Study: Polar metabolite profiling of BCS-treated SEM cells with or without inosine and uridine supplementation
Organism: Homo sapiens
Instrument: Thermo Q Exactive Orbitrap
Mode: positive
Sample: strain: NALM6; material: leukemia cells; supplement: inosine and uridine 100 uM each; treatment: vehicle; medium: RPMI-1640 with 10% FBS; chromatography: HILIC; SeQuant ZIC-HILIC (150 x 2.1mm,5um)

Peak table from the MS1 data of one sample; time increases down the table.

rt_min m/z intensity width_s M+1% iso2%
2.25 118.065 4.7e5 39 - -
2.25 742.536 4.4e5 31 - -
2.27 474.792 9.0e5 15 - -
2.27 490.286 6.7e5 13 - -
2.27 115.075 5.6e5 36 - -
2.29 543.005 9.7e5 25 - -
2.29 166.159 6.1e5 14 - -
2.29 281.195 5.8e5 14 - -
2.29 838.628 4.4e5 14 - -
2.31 211.096 7.8e5 15 - -
2.31 455.248 6.4e5 8 - -
2.31 192.138 6.3e5 11 - -
2.31 239.128 6.1e5 20 - -
2.31 219.057 6.1e5 7 - -
2.31 193.159 6.0e5 28 - -
2.31 265.164 5.0e5 7 - -
2.33 229.199 9.3e5 46 - -
2.33 170.154 8.5e5 11 - -
2.33 201.160 7.7e5 11 - -
2.33 411.222 7.0e5 11 - -
2.33 228.159 5.2e5 33 - -
2.33 357.274 5.0e5 7 - -
2.33 163.148 4.6e5 17 - -
2.33 509.814 3.5e5 8 - -
2.34 260.185 9.8e5 25 - -
2.34 212.201 8.6e5 7 - -
2.34 367.196 8.1e5 10 - -
2.34 163.133 8.0e5 16 - -
2.34 267.180 3.8e5 9 - -
2.34 227.128 3.4e5 8 - -
2.36 359.290 9.1e5 14 - -
2.36 225.148 4.7e5 14 - -
2.36 200.164 4.2e5 33 - -
2.38 195.077 6.8e5 18 - -
2.38 323.169 4.8e5 17 - -
2.38 689.557 4.4e5 10 - -
2.40 224.164 4.4e5 12 - -
2.40 735.961 4.2e5 14 - -
2.40 736.575 4.1e5 46 - -
2.42 123.080 4.6e5 36 - -
2.42 815.696 4.0e5 45 - -
2.42 119.085 3.0e5 33 - -
2.44 180.102 4.6e5 22 - -
2.44 135.102 4.6e5 24 - -
2.44 202.144 4.4e5 22 - -
2.44 771.569 3.9e5 26 - -
2.44 244.154 3.5e5 7 - -
2.46 187.097 4.9e5 20 - -
2.46 330.336 4.7e5 28 - -
2.46 457.303 4.5e5 41 - -
2.48 297.154 5.9e5 20 - -
2.48 196.097 5.5e5 16 - -
2.48 169.086 5.0e5 23 - -
2.48 172.133 4.9e5 36 - -
2.48 186.112 3.3e5 25 - -
2.48 136.112 2.8e5 47 - -
2.48 211.133 2.6e5 20 - -
2.50 192.159 9.8e5 17 - -
2.50 151.087 6.8e5 14 - -
2.50 366.075 4.9e5 18 - -
2.50 732.579 3.2e5 14 - -
2.50 548.504 3.1e5 7 - -
2.52 194.081 5.0e5 15 - -
2.52 589.052 3.5e5 13 - -
2.52 191.091 3.2e5 36 - -
2.52 468.818 3.0e5 9 - -
2.52 386.238 2.8e5 21 - -
2.54 358.367 7.2e5 53 - -
2.54 192.059 3.2e5 9 - -
2.54 215.978 3.2e5 5 - -
2.56 177.112 6.6e5 22 - -
2.56 733.983 3.6e5 8 - -
2.56 720.551 3.3e5 8 - -
2.56 543.006 3.2e5 10 - -
2.56 717.939 2.6e5 14 - -
2.57 156.138 5.2e5 33 - -
2.57 638.571 4.8e5 25 - -
2.57 285.094 4.4e5 86 - -
2.57 135.080 4.0e5 45 - -
2.57 584.525 3.6e5 6 - -
2.57 199.096 3.5e5 23 - -
2.57 214.107 3.2e5 12 - -
2.57 299.161 2.9e5 16 - -
2.57 522.356 2.8e5 6 - -
2.57 342.191 2.7e5 10 - -
2.59 192.069 9.0e5 18 - -
2.59 144.065 8.3e5 22 - -
2.59 227.175 3.8e5 5 - -
2.59 204.123 3.8e5 14 - -
2.59 158.154 3.1e5 52 - -
2.59 778.571 3.0e5 45 - -
2.59 793.555 2.6e5 10 - -
2.59 538.520 2.3e5 10 - -
2.61 174.112 3.9e5 36 - -
2.61 800.614 3.8e5 37 - -
2.61 152.107 3.2e5 22 - -
2.63 259.201 9.7e5 18 - -
2.63 124.112 6.4e5 20 - -
2.63 153.091 5.1e5 23 - -
2.63 125.096 4.4e5 20 - -
2.63 444.379 4.3e5 41 - -
2.63 190.097 4.0e5 13 - -
2.63 172.097 3.6e5 21 - -
2.63 300.289 3.6e5 28 - -
2.63 282.279 3.3e5 22 - -
2.63 355.721 3.0e5 15 - -
2.63 277.200 2.6e5 12 - -
2.63 152.071 2.3e5 17 - -
2.65 576.410 3.3e5 6 - -
2.65 651.899 3.1e5 15 - -
2.65 794.565 2.9e5 12 - -
2.65 610.539 2.5e5 6 - -
2.69 276.195 5.5e5 53 - -
2.69 181.026 4.4e5 12 - -
2.69 100.112 2.6e5 8 - -
2.69 192.138 2.2e5 12 - -
2.71 89.060 8.1e5 24 - -
2.71 138.091 6.7e5 14 - -
2.71 336.326 5.8e5 56 - -
2.71 212.201 2.7e5 7 - -
2.73 190.050 2.9e5 33 - -
2.73 150.027 2.5e5 22 - -
2.73 147.092 2.5e5 18 - -
2.73 312.114 2.4e5 7 - -
2.75 136.062 7.8e5 23 - -
2.75 206.139 3.8e5 12 - -
2.75 104.070 3.7e5 36 - -
2.75 190.107 2.8e5 16 - -
2.75 281.195 1.9e5 10 - -
2.77 403.305 3.7e5 83 - -
2.77 216.123 2.6e5 15 - -
2.77 296.098 2.4e5 13 - -
2.79 342.212 3.6e5 25 - -
2.79 100.076 2.2e5 9 - -
2.79 142.086 2.1e5 12 - -
2.81 246.170 9.5e5 17 - -
2.81 294.054 5.9e5 25 - -
2.81 175.096 2.5e5 7 - -
2.81 150.128 2.4e5 22 - -
2.81 303.227 2.0e5 18 - -
2.81 102.128 1.9e5 15 - -
2.82 171.113 7.3e5 83 - -
2.82 355.063 5.2e5 17 - -
2.82 270.103 4.4e5 49 - -
2.82 208.154 4.2e5 17 - -
2.82 206.066 3.6e5 14 - -
2.82 219.057 3.2e5 33 - -
2.82 126.055 2.7e5 15 - -
2.82 160.097 2.3e5 23 - -
2.82 640.586 2.1e5 23 - -
2.84 256.092 6.1e5 15 - -
2.84 203.175 5.2e5 17 - -
2.84 128.070 2.3e5 51 - -
2.84 422.977 2.3e5 22 - -
2.84 613.558 2.2e5 16 - -
2.84 395.399 1.9e5 9 - -
2.84 411.222 1.8e5 6 - -
2.86 461.358 8.0e5 37 - -
2.86 229.154 3.4e5 43 - -
2.86 726.540 2.6e5 37 - -
2.86 787.663 2.5e5 24 - -
2.86 194.118 2.1e5 13 - -
2.86 175.148 1.8e5 6 - -
2.88 128.107 3.5e5 41 - -
2.88 139.075 2.8e5 28 - -
2.88 163.096 2.6e5 20 - -
2.90 81.394 6.4e5 24 - -
2.90 226.128 2.8e5 22 - -
2.90 234.133 2.6e5 29 - -
2.90 548.504 2.6e5 18 - -
2.90 116.070 2.4e5 51 - -
2.90 811.664 2.3e5 18 - -
2.90 131.085 2.3e5 14 - -
2.90 605.549 2.3e5 21 - -
2.90 89.071 2.2e5 7 - -
2.90 416.212 2.0e5 28 - -
2.90 178.159 1.9e5 12 - -
2.92 878.876 8.0e5 12 47 39
2.92 243.099 2.4e5 14 - -
2.92 754.569 2.3e5 45 - -
2.92 123.092 2.3e5 9 - -
2.92 760.510 2.2e5 5 - -
2.94 84.620 6.4e5 13 - -
2.94 210.079 5.9e5 30 - -
2.94 156.102 5.5e5 23 - -
2.94 232.118 3.4e5 23 - -
2.94 588.383 2.8e5 7 - -
2.94 722.508 2.4e5 49 - -
2.94 794.565 2.4e5 13 - -
2.94 762.525 2.3e5 14 - -
2.94 100.112 2.2e5 13 - -
2.94 816.643 2.1e5 28 - -
2.94 743.577 1.7e5 8 - -
2.96 231.084 3.2e5 15 - -
2.96 124.039 3.2e5 12 - -
2.96 188.092 3.1e5 26 - -
2.96 698.457 2.8e5 14 - -
2.96 721.505 2.5e5 28 - -
2.96 749.620 1.9e5 13 - -
2.96 887.564 1.7e5 7 - -
2.98 445.726 3.0e5 11 - -
2.98 325.102 3.0e5 21 - -
2.98 120.065 2.5e5 18 - -
2.98 764.599 1.9e5 25 - -
3.00 479.945 7.5e5 30 - -
3.00 478.953 7.4e5 26 - -
3.00 846.903 6.5e5 15 - -
3.00 482.905 5.8e5 9 - -
3.00 261.130 4.0e5 10 - -
3.00 252.109 2.7e5 7 - -
3.00 141.066 2.6e5 8 - -
3.02 313.102 4.8e5 14 - -
3.02 874.058 3.1e5 26 - -
3.02 733.483 2.8e5 7 - -
3.02 438.378 2.4e5 41 - -
3.02 394.352 2.3e5 52 - -
3.02 544.358 2.1e5 7 - -
3.02 84.396 2.0e5 20 - -
3.02 716.521 2.0e5 13 - -
3.02 444.331 2.0e5 48 - -
3.02 422.337 1.8e5 10 - -
3.04 852.044 3.3e5 14 - -
3.04 111.493 2.5e5 44 - -
3.04 217.070 2.4e5 7 - -
3.04 706.588 2.2e5 32 - -
3.04 446.221 1.9e5 9 - -
3.05 449.968 7.7e5 39 - -
3.05 446.004 4.6e5 48 - -
3.05 121.040 3.9e5 21 - -
3.05 487.005 2.9e5 23 - -
3.05 755.493 2.6e5 20 - -
3.05 526.432 1.8e5 62 - -
3.07 918.597 2.1e5 14 - -
3.07 119.090 2.0e5 38 - -
3.07 557.011 1.9e5 8 - -
3.07 377.262 1.8e5 8 - -
3.07 676.441 1.8e5 9 - -
3.07 708.487 1.7e5 8 - -
3.07 962.621 1.7e5 6 - -
3.07 90.055 1.7e5 6 - -
3.09 259.128 8.7e5 16 - -
3.09 139.050 4.5e5 21 - -
3.09 804.486 2.5e5 29 - -
3.11 164.092 7.9e5 14 - -
3.11 428.951 4.8e5 23 - -
3.11 71.939 3.6e5 30 - -
3.11 137.071 3.4e5 17 - -
3.11 826.498 2.2e5 17 - -
3.11 542.336 2.1e5 18 - -
3.11 240.086 1.9e5 15 - -
3.11 713.447 1.9e5 15 - -
3.11 228.159 1.7e5 28 - -
3.13 513.319 2.9e5 9 - -
3.13 585.359 2.6e5 18 - -
3.13 445.036 2.3e5 21 - -
3.13 825.487 2.1e5 16 - -
3.13 477.309 2.0e5 17 - -
3.15 649.464 9.1e5 90 - -
3.15 496.303 2.4e5 13 - -
3.15 246.114 2.2e5 23 - -
3.15 487.298 2.1e5 18 - -
3.17 202.107 6.3e5 41 - -
3.17 372.185 2.0e5 30 - -
3.17 399.748 2.0e5 14 - -
3.17 172.133 1.9e5 41 - -
3.17 125.000 1.8e5 16 - -
3.17 794.564 1.5e5 10 - -
3.17 681.482 1.3e5 9 - -
3.19 202.180 7.2e5 22 - -
3.19 331.222 4.4e5 40 - -
3.19 355.220 3.0e5 20 - -
3.19 139.086 2.6e5 18 - -
3.19 838.007 1.9e5 11 - -
3.19 146.117 1.8e5 9 - -
3.19 445.927 1.8e5 13 - -
3.19 343.187 1.6e5 5 - -
3.19 447.941 1.5e5 10 - -
3.21 446.019 3.4e5 43 - -
3.21 446.229 3.2e5 10 - -
3.21 259.081 2.6e5 39 - -
3.21 740.463 2.4e5 15 - -
3.21 211.169 2.3e5 28 - -
3.21 243.134 2.2e5 16 - -
3.21 761.463 2.1e5 11 - -
3.21 168.085 1.6e5 14 - -
3.23 841.947 8.8e5 47 40 35
3.23 377.734 1.9e5 15 - -
3.23 742.536 1.7e5 10 - -
3.23 433.284 1.6e5 15 - -
3.25 89.997 3.9e5 11 - -
3.25 298.185 2.3e5 34 - -
3.25 650.467 2.0e5 57 - -
3.25 215.139 2.0e5 38 - -
3.25 312.114 1.9e5 68 - -
3.25 548.504 1.9e5 18 - -
3.25 518.819 1.8e5 16 - -
3.25 138.091 1.6e5 14 - -
3.25 123.080 1.6e5 20 - -
3.25 225.196 1.6e5 7 - -
3.25 180.175 1.5e5 10 - -
3.25 230.248 1.5e5 13 - -
3.25 140.070 1.4e5 14 - -
3.27 421.760 2.3e5 16 - -
3.27 721.505 2.0e5 14 - -
3.27 798.598 1.1e5 9 - -
3.28 377.166 2.5e5 61 - -
3.28 449.980 2.4e5 23 - -
3.28 422.337 2.0e5 15 - -
3.28 811.666 1.3e5 13 - -
3.30 152.071 4.7e5 16 - -
3.30 445.719 2.7e5 11 84 -
3.30 309.126 2.4e5 20 - -
3.30 521.337 2.2e5 14 - -
3.30 176.070 2.1e5 10 - -
3.30 179.081 1.9e5 18 - -
3.30 118.065 1.7e5 11 - -
3.32 198.087 3.3e5 44 - -
3.32 184.097 2.9e5 41 - -
3.32 780.550 1.8e5 15 - -
3.32 180.102 1.7e5 13 - -
3.32 72.050 1.6e5 38 - -
3.32 838.627 1.3e5 23 - -
3.32 328.109 1.3e5 7 - -
3.34 194.118 1.3e5 17 - -
3.34 370.279 1.1e5 13 - -
3.36 71.939 3.7e5 14 - -
3.36 258.170 1.7e5 30 - -
3.36 222.122 1.6e5 24 - -
3.38 268.103 2.5e5 15 - -
3.38 90.108 1.8e5 11 - -
3.38 250.180 1.5e5 14 - -
3.38 537.192 1.2e5 10 - -
3.38 138.055 1.2e5 26 - -
3.38 577.517 1.2e5 16 - -
3.38 136.039 1.1e5 83 - -
3.40 620.436 3.0e5 57 - -
3.40 171.076 2.6e5 24 - -
3.40 222.149 1.4e5 9 - -
3.40 175.148 1.0e5 6 - -
3.42 235.007 5.6e5 9 - -
3.42 425.287 1.9e5 45 - -
3.42 95.060 1.7e5 17 - -
3.42 851.542 1.6e5 10 - -
3.42 101.071 1.5e5 28 - -
3.42 690.541 1.4e5 20 - -
3.42 496.340 1.4e5 9 - -
3.42 761.462 1.4e5 10 - -
3.42 150.027 1.4e5 16 - -
3.42 496.303 1.3e5 25 - -
3.42 90.547 1.2e5 22 - -
3.42 384.222 1.0e5 9 - -
3.44 294.154 3.6e5 75 - -
3.44 794.566 1.6e5 16 - -
3.44 164.055 1.6e5 14 - -
3.44 247.088 1.5e5 7 - -
3.44 214.090 1.5e5 34 - -
3.44 211.117 1.4e5 9 - -
3.44 100.039 1.3e5 6 - -
3.44 730.571 1.1e5 13 - -
3.46 131.034 5.5e5 11 - -
3.46 186.076 5.2e5 25 - -
3.46 213.087 4.7e5 40 - -
3.46 168.065 4.7e5 25 - -
3.46 166.097 3.6e5 31 - -
3.46 332.330 3.6e5 34 - -
3.46 281.139 1.4e5 52 - -
3.48 156.065 5.1e5 68 - -
3.48 414.029 3.3e5 23 - -
3.48 218.139 3.1e5 17 - -
3.48 146.081 3.1e5 14 - -
3.48 126.055 1.8e5 30 - -
3.50 241.154 4.8e5 23 - -
3.50 78.174 1.0e5 10 - -
3.51 245.095 3.5e5 29 - -
3.51 230.066 2.5e5 22 - -
3.51 81.394 2.5e5 10 - -
3.51 261.130 1.9e5 43 - -
3.51 215.102 1.7e5 20 - -
3.51 213.098 1.6e5 23 - -
3.51 271.092 1.5e5 37 - -
3.51 492.985 1.5e5 9 - -
3.53 310.110 1.4e5 40 - -
3.53 904.588 1.4e5 7 - -
3.55 413.951 1.3e5 5 - -
3.57 276.144 1.9e5 61 - -
3.57 312.325 1.5e5 10 - -
3.57 309.126 1.4e5 9 - -
3.57 446.028 1.1e5 13 - -
3.59 304.299 3.6e5 25 - -
3.59 90.108 2.7e5 16 - -
3.59 445.726 2.1e5 28 - -
3.59 157.097 1.1e5 8 - -
3.63 491.983 5.3e5 143 - -
3.63 413.781 4.8e5 16 - -
3.63 137.046 1.5e5 24 - -
3.63 570.457 1.4e5 64 - -
3.63 732.586 1.4e5 11 - -
3.63 147.092 1.2e5 11 - -
3.63 372.185 1.1e5 16 - -
3.65 413.775 3.7e5 10 - -
